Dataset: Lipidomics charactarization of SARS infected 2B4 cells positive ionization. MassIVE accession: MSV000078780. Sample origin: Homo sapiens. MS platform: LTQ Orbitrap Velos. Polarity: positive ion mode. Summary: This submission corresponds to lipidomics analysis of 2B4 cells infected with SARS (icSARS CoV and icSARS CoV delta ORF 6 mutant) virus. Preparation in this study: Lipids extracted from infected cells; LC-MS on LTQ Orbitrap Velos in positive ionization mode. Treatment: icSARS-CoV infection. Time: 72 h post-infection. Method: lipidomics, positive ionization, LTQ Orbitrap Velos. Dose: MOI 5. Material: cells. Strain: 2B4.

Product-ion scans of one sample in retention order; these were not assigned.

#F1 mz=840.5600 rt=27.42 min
> (655.5739, 100)
> (654.5967, 17)
> (822.5617, 12)
> (653.5580, 10)

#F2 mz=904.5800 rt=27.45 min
> (886.5649, 100)
> (868.6668, 25)
> (887.6470, 21)
> (869.5880, 17)
> (719.5374, 9)
> (283.2502, 7)
> (605.6425, 7)
> (895.9832, 7)
> (603.5184, 7)
> (624.4438, 6)
> (787.7156, 5)
> (665.7266, 5)
> (763.6038, 5)
> (643.5102, 5)

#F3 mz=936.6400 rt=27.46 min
> (751.4321, 100)
> (750.4797, 53)
> (733.4226, 29)
> (807.4754, 26)
> (695.3393, 26)
> (676.6024, 22)
> (901.6145, 21)
> (694.3839, 17)
> (749.7507, 14)
> (789.4959, 13)
> (845.6400, 12)
> (732.4359, 12)
> (806.6139, 11)
> (863.4885, 8)

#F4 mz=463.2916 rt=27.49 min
> (427.3011, 100)
> (363.1594, 80)
> (445.2753, 21)
> (407.2348, 10)
> (433.2663, 9)
> (196.9672, 5)

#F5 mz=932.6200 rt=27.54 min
> (897.6643, 100)
> (914.6133, 90)
> (932.6279, 68)
> (915.4927, 36)
> (841.5913, 36)
> (859.5394, 29)
> (259.2351, 27)
> (803.3896, 27)
> (876.5929, 25)
> (785.5500, 16)
> (286.9728, 13)
> (896.8115, 12)
> (747.4265, 11)
> (564.5066, 10)

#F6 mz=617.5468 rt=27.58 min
> (617.5410, 100)
> (333.2197, 32)
> (277.1845, 22)
> (599.3930, 19)
> (543.4557, 14)
> (267.1783, 10)
> (561.4971, 7)
> (600.3902, 7)
> (279.1927, 7)
> (265.1597, 7)
> (341.2774, 6)
> (347.2477, 5)
> (259.1551, 5)
> (315.1725, 5)

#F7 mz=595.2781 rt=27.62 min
> (578.1924, 100)
> (239.1841, 34)
> (321.9739, 23)
> (576.9545, 4)
> (539.3101, 4)
> (184.0033, 4)

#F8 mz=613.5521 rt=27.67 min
> (557.2851, 100)
> (269.1848, 98)
> (327.2516, 47)
> (203.1145, 33)
> (595.3657, 27)
> (309.2451, 26)
> (287.1784, 24)
> (381.2741, 16)
> (271.1994, 14)
> (253.1842, 12)
> (171.0428, 12)
> (501.1995, 11)
> (199.0800, 8)
> (157.0374, 8)

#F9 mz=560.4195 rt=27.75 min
> (542.4346, 100)
> (504.3513, 92)
> (543.4849, 66)
> (500.4572, 26)
> (524.3832, 13)
> (501.3507, 12)
> (417.2219, 11)
> (525.4370, 10)
> (514.2668, 10)
> (551.6296, 9)
> (541.5522, 9)
> (522.3045, 8)
> (486.5510, 7)
> (473.2867, 7)

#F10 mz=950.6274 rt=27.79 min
> (765.3347, 100)
> (709.3099, 85)
> (653.2473, 24)
> (747.4197, 20)
> (821.4119, 14)
> (691.4154, 7)
> (803.5262, 6)
> (597.2326, 5)
> (859.5371, 4)

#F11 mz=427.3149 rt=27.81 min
> (327.1712, 100)
> (409.2772, 24)
> (397.2751, 15)
> (371.1946, 14)
> (345.1829, 5)
> (328.1691, 4)
> (410.2743, 4)

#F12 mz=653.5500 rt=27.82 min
> (341.2725, 100)
> (597.2952, 95)
> (367.2858, 57)
> (369.2503, 56)
> (635.4721, 27)
> (598.3021, 20)
> (267.2117, 20)
> (342.2821, 19)
> (295.1936, 18)
> (171.0394, 17)
> (213.0980, 16)
> (313.2082, 16)
> (579.3887, 15)
> (201.0844, 15)

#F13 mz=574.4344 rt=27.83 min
> (319.1094, 100)
> (556.3920, 99)
> (574.4410, 84)
> (518.3178, 80)
> (557.3961, 53)
> (375.1451, 53)
> (445.1764, 24)
> (539.4347, 18)
> (514.4154, 15)
> (546.4172, 14)
> (501.4097, 13)
> (538.3738, 13)
> (427.3677, 11)
> (455.3542, 11)

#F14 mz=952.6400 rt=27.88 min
> (767.3967, 100)
> (711.3590, 67)
> (766.4595, 59)
> (710.3746, 50)
> (749.4261, 25)
> (655.2731, 16)
> (823.4730, 14)
> (654.3066, 14)
> (748.5337, 10)
> (765.5212, 10)
> (709.4001, 9)
> (692.4702, 9)
> (805.5046, 8)
> (822.4582, 8)

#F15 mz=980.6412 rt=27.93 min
> (897.5889, 100)
> (841.5179, 92)
> (859.4505, 52)
> (803.4225, 44)
> (785.4770, 37)
> (915.6747, 22)
> (962.5869, 20)
> (259.1505, 20)
> (747.4474, 12)
> (639.5186, 11)
> (931.6652, 11)
> (637.4152, 11)
> (720.5538, 9)
> (963.6458, 7)

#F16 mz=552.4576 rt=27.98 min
> (534.4684, 100)
> (298.2748, 81)
> (535.4526, 56)
> (342.1914, 14)
> (496.2621, 8)
> (270.2459, 7)
> (281.1537, 6)
> (316.2841, 4)

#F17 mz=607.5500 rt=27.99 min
> (266.2070, 100)
> (265.1920, 95)
> (267.2041, 64)
> (268.2124, 43)
> (551.3481, 41)
> (589.4130, 35)
> (322.2460, 35)
> (532.5286, 28)
> (321.2234, 25)
> (533.5056, 20)
> (247.1855, 19)
> (248.1930, 19)
> (184.0196, 14)
> (294.2177, 12)

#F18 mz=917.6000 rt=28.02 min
> (657.6016, 100)
> (899.5780, 59)
> (656.5939, 28)
> (888.5240, 20)
> (655.6565, 17)
> (565.3002, 14)
> (721.7477, 8)
> (900.5551, 7)
> (845.5641, 7)
> (637.4711, 6)
> (881.6160, 5)
> (341.3070, 4)
> (584.4797, 4)
> (857.7314, 4)

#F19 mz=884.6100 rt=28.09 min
> (866.5795, 100)
> (508.4293, 28)
> (624.6295, 20)
> (283.0290, 18)
> (625.6087, 16)
> (867.5524, 16)
> (848.6936, 15)
> (184.0575, 14)
> (849.4973, 9)
> (605.5539, 9)
> (824.4901, 8)
> (603.5995, 8)
> (825.5552, 7)
> (656.6353, 7)

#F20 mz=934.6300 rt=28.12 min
> (749.3356, 100)
> (693.3511, 23)
> (805.3508, 22)
> (731.4033, 21)
> (899.6362, 15)
> (787.5543, 10)
> (843.5638, 9)
> (527.3039, 7)
> (861.3416, 7)
> (637.3274, 5)
> (675.3345, 4)
> (639.4085, 3)

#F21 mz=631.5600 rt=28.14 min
> (342.2840, 100)
> (341.2808, 71)
> (631.5685, 65)
> (343.2803, 35)
> (293.2394, 23)
> (265.2106, 19)
> (349.2900, 14)
> (346.2437, 10)
> (557.5543, 10)
> (272.2048, 9)
> (345.2355, 8)
> (613.5002, 7)
> (271.2122, 6)
> (575.4417, 6)

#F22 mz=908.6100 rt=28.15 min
> (890.6351, 100)
> (648.5994, 77)
> (879.6613, 30)
> (891.6746, 21)
> (872.5966, 17)
> (873.6104, 14)
> (650.4286, 14)
> (723.7955, 14)
> (626.5868, 11)
> (287.0768, 11)
> (767.5803, 11)
> (283.0052, 9)
> (807.6746, 9)
> (625.4187, 9)

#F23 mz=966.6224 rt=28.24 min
> (725.3260, 100)
> (781.3848, 70)
> (669.2272, 52)
> (613.2056, 15)
> (763.4045, 11)
> (948.5995, 11)
> (707.2796, 9)
> (837.4016, 9)
> (819.4753, 6)
> (780.5099, 6)
> (949.5979, 4)
> (605.6241, 3)

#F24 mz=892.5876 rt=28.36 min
> (763.4359, 100)
> (707.3254, 88)
> (819.3915, 57)
> (745.4228, 50)
> (557.2255, 37)
> (501.1729, 31)
> (801.4911, 27)
> (689.3627, 27)
> (651.2696, 24)
> (857.5424, 15)
> (762.7478, 15)
> (874.5569, 11)
> (539.2269, 10)
> (483.1724, 10)

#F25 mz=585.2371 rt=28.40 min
> (568.1050, 100)
> (211.1429, 24)
> (339.9618, 16)
> (529.3359, 4)

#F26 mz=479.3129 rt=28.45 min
> (479.3106, 100)
> (423.2465, 40)
> (461.3575, 5)
> (293.1070, 3)
> (208.0954, 2)
> (424.1800, 1)
> (237.0616, 1)

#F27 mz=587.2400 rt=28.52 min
> (570.1777, 100)
> (211.1215, 15)
> (569.3456, 14)
> (341.9521, 11)
> (212.1632, 5)
> (213.1898, 4)

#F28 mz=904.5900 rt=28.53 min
> (886.6392, 100)
> (299.0077, 28)
> (887.7313, 23)
> (844.4702, 12)
> (644.5963, 12)
> (896.1971, 11)
> (868.6844, 11)
> (719.5502, 8)
> (786.6348, 7)
> (624.4455, 5)
> (605.5822, 5)
> (288.8094, 5)
> (860.7427, 5)
> (847.4532, 5)

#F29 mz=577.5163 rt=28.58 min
> (577.5093, 100)
> (265.2027, 33)
> (239.1808, 17)
> (321.2123, 11)
> (247.2024, 8)
> (503.4615, 7)
> (559.4561, 6)
> (237.1435, 4)
> (521.3386, 4)
> (135.0495, 3)
> (149.0745, 2)
> (221.1655, 2)
> (267.2914, 2)
> (165.1191, 2)

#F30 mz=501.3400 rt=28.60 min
> (445.2216, 100)
> (444.2758, 84)
> (443.3070, 11)
> (445.8831, 6)

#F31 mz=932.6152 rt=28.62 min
> (914.6506, 100)
> (915.6925, 38)
> (672.5684, 23)
> (820.9382, 23)
> (876.6421, 17)
> (286.9481, 17)
> (525.1931, 13)
> (806.4346, 13)
> (912.4676, 12)
> (897.1908, 12)
> (691.0130, 12)
> (903.6229, 11)
> (803.5010, 9)
> (469.3461, 8)

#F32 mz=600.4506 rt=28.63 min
> (313.2243, 100)
> (544.3310, 58)
> (314.2189, 54)
> (582.4745, 24)
> (543.3416, 21)
> (583.4895, 15)
> (269.1592, 9)
> (581.7188, 6)
> (270.1839, 6)
> (488.2790, 5)
> (203.1605, 4)
> (343.3041, 4)
> (263.0910, 4)

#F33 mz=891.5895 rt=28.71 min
> (706.5753, 100)
> (873.6219, 80)
> (631.5939, 57)
> (874.6340, 19)
> (705.8169, 11)
> (607.4007, 9)
> (862.6541, 9)
> (855.6788, 8)
> (831.6978, 8)
> (856.5701, 7)
> (539.3554, 7)
> (671.4618, 6)
> (629.6499, 6)
> (835.6323, 6)

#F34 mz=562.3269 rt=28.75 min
> (516.3144, 100)
> (328.1002, 75)
> (506.2864, 67)
> (544.3405, 63)
> (252.1090, 57)
> (311.1280, 34)
> (206.0827, 29)
> (255.0394, 21)
> (224.1111, 14)
> (545.3528, 12)
> (503.3123, 11)
> (208.0915, 11)
> (488.2120, 10)
> (329.1700, 10)

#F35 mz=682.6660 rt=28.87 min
> (664.6078, 100)
> (665.4794, 98)
> (458.4647, 49)
> (626.3932, 47)
> (502.5879, 42)
> (548.4297, 29)
> (627.3312, 24)
> (183.9668, 23)
> (364.2534, 22)
> (594.9890, 16)
> (666.4049, 15)
> (441.4149, 14)
> (674.3356, 13)
> (647.5659, 11)

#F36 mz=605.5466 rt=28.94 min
> (605.5381, 100)
> (265.1814, 35)
> (267.2090, 13)
> (531.5052, 8)
> (321.2331, 7)
> (247.1933, 7)
> (549.3932, 2)
> (249.1834, 2)
> (135.0167, 2)
> (266.1619, 2)
> (149.0544, 2)
> (151.0543, 2)
> (165.1314, 2)
> (137.0411, 2)

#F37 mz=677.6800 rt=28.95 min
> (339.2743, 100)
> (340.2498, 60)
> (338.2980, 47)
> (621.4313, 13)
> (184.0804, 13)
> (659.4590, 6)
> (321.2333, 5)
> (660.4395, 5)
> (603.3886, 4)
> (622.4025, 4)
> (340.8564, 3)
> (185.0473, 3)

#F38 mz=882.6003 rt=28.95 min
> (864.5818, 100)
> (622.5518, 46)
> (572.4830, 17)
> (865.4578, 17)
> (627.5657, 14)
> (544.3362, 13)
> (184.0519, 9)
> (607.5728, 8)
> (641.6390, 8)
> (283.0056, 8)
> (623.3926, 8)
> (795.5108, 8)
> (600.5373, 7)
> (697.5693, 7)

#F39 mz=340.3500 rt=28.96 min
> (322.2965, 100)
> (304.2933, 56)
> (323.3032, 24)
> (305.2823, 13)
> (283.2524, 4)
> (255.2400, 4)
> (241.2035, 3)
> (321.3474, 3)
> (269.2493, 3)

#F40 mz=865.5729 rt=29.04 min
> (680.5608, 100)
> (847.5651, 21)
> (679.6111, 10)
> (848.5588, 7)
> (829.6224, 5)
> (654.6611, 5)
> (605.6113, 5)
> (819.6428, 4)
> (184.0009, 4)
> (855.5342, 3)

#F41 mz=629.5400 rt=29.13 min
> (341.2584, 100)
> (342.2525, 23)
> (345.2330, 20)
> (343.2664, 12)
> (271.1836, 9)
> (289.1980, 5)
> (503.3094, 5)
> (267.2036, 4)
> (611.3981, 4)
> (573.4377, 3)
> (555.4908, 3)

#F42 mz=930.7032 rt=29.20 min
> (912.5547, 100)
> (913.5488, 23)
> (874.5862, 15)
> (286.9411, 12)
> (854.7045, 11)
> (875.5272, 11)
> (886.8151, 11)
> (839.5253, 10)
> (538.5875, 10)
> (901.5122, 9)
> (894.5851, 9)
> (670.7262, 8)
> (669.5389, 6)
> (870.7059, 6)

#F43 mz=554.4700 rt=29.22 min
> (536.4550, 100)
> (535.4598, 29)
> (299.2644, 21)
> (498.3748, 16)
> (298.2602, 14)
> (300.2761, 12)
> (537.4675, 4)

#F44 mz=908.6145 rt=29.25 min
> (648.5367, 100)
> (890.6575, 65)
> (891.6514, 33)
> (282.9499, 23)
> (647.6430, 15)
> (873.6918, 12)
> (723.4989, 12)
> (767.7170, 11)
> (626.5704, 10)
> (650.3649, 9)
> (255.2397, 8)
> (879.5198, 7)
> (848.6638, 7)
> (463.3636, 7)

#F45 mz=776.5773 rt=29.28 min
> (758.5673, 100)
> (591.5474, 35)
> (184.0092, 33)
> (577.5286, 4)
> (759.2820, 4)

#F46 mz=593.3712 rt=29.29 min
> (537.3282, 100)
> (575.4568, 51)
> (547.4453, 35)
> (584.8759, 20)
> (536.4699, 17)
> (519.3457, 14)
> (459.2976, 11)
> (576.4176, 10)
> (557.5032, 10)
> (253.1856, 6)
> (585.6482, 6)
> (265.2516, 6)
> (533.4694, 6)
> (574.6740, 6)

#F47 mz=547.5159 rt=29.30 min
> (210.1266, 100)
> (530.4747, 83)
> (227.1685, 34)
> (529.4943, 4)
> (531.0862, 4)
> (547.5178, 4)
> (512.5034, 4)
> (505.3117, 3)

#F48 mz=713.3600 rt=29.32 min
> (696.3263, 100)
> (579.4424, 47)
> (695.6786, 32)
> (578.4462, 15)
> (657.4777, 12)
> (650.3851, 8)
> (639.3905, 5)
> (577.6909, 4)

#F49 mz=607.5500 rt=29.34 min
> (607.5413, 100)
> (266.2023, 27)
> (551.3234, 23)
> (265.1980, 23)
> (267.2033, 16)
> (268.2095, 10)
> (589.3992, 9)
> (322.2345, 6)
> (532.4995, 6)
> (248.1857, 5)
> (298.2581, 5)
> (533.5092, 5)
> (321.2189, 5)
> (247.1966, 5)

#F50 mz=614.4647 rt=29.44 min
> (596.3937, 100)
> (597.4036, 83)
> (481.2686, 45)
> (558.4117, 33)
> (275.0746, 31)
> (327.3022, 21)
> (328.3046, 20)
> (579.4327, 19)
> (502.2150, 13)
> (513.3683, 13)
> (338.3060, 13)
> (559.3508, 13)
> (269.3112, 12)
> (557.3899, 11)

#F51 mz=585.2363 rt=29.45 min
> (568.0794, 100)
> (529.3208, 28)
> (211.1295, 20)
> (339.9562, 14)
> (566.4899, 8)
> (298.2554, 6)
> (297.1250, 5)
> (270.2364, 4)

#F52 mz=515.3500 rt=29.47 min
> (458.3012, 100)
> (459.2525, 99)
> (457.3652, 13)

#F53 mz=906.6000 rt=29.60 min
> (888.6885, 100)
> (646.5676, 52)
> (889.7352, 46)
> (860.6240, 25)
> (850.7245, 19)
> (846.5336, 12)
> (662.6136, 12)
> (650.6058, 11)
> (591.5531, 11)
> (747.3187, 11)
> (870.9623, 11)
> (341.3618, 9)
> (768.8278, 9)
> (815.4058, 9)

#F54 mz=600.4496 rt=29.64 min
> (313.2435, 100)
> (314.2609, 65)
> (582.3891, 37)
> (583.4584, 19)
> (513.4126, 19)
> (544.3659, 19)
> (270.2409, 8)
> (362.3877, 7)
> (203.1819, 6)
> (269.2324, 6)
> (344.2433, 6)
> (271.2483, 5)
> (204.1117, 5)
> (565.4291, 4)

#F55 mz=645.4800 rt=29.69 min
> (627.4499, 100)
> (132.0712, 41)
> (628.5125, 34)
> (589.3417, 28)
> (183.9637, 20)
> (436.4395, 18)
> (133.0662, 17)
> (475.2943, 12)
> (636.9316, 11)
> (609.5683, 11)
> (341.2733, 9)
> (571.4840, 8)
> (610.5933, 7)
> (360.3408, 7)

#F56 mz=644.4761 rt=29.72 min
> (132.0704, 100)
> (626.5091, 57)
> (627.4420, 56)
> (355.3018, 24)
> (359.2381, 23)
> (341.2319, 21)
> (625.5551, 14)
> (609.4485, 9)
> (360.2966, 8)
> (585.4828, 8)
> (635.6332, 7)
> (303.2394, 7)
> (588.4811, 7)
> (286.1902, 7)

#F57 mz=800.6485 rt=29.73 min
> (782.5425, 100)
> (183.9891, 69)
> (580.3647, 29)
> (615.5402, 24)
> (464.3205, 13)
> (620.3962, 11)
> (764.5228, 11)
> (482.3306, 8)
> (766.5806, 7)
> (463.2760, 6)
> (659.4878, 6)
> (783.5132, 5)
> (392.2536, 4)
> (409.2089, 3)

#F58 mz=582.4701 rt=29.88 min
> (582.4620, 100)
> (372.2783, 39)
> (298.2635, 28)
> (564.4517, 25)
> (373.2877, 24)
> (316.2662, 23)
> (526.2762, 3)
> (565.4390, 2)
> (456.2989, 2)
> (354.2471, 2)
> (325.2776, 1)
> (342.2756, 1)
> (324.2822, 1)
> (311.1533, 1)

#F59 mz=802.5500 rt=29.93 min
> (784.5950, 100)
> (219.1075, 96)
> (785.4716, 44)
> (220.0965, 43)
> (617.5708, 24)
> (184.0077, 23)
> (603.5425, 20)
> (729.2552, 13)
> (783.6935, 7)
> (203.0761, 5)
> (766.5364, 4)
> (561.1981, 3)
> (581.4103, 3)
> (621.4509, 3)

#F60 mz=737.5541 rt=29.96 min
> (184.0232, 100)
> (719.5290, 81)
> (720.5059, 32)
> (681.4758, 24)
> (185.0686, 21)
> (263.2513, 20)
> (552.5955, 15)
> (475.3116, 11)
> (596.5701, 10)
> (601.6282, 10)
> (639.5113, 8)
> (728.8049, 8)
> (701.5124, 8)
> (455.3373, 7)
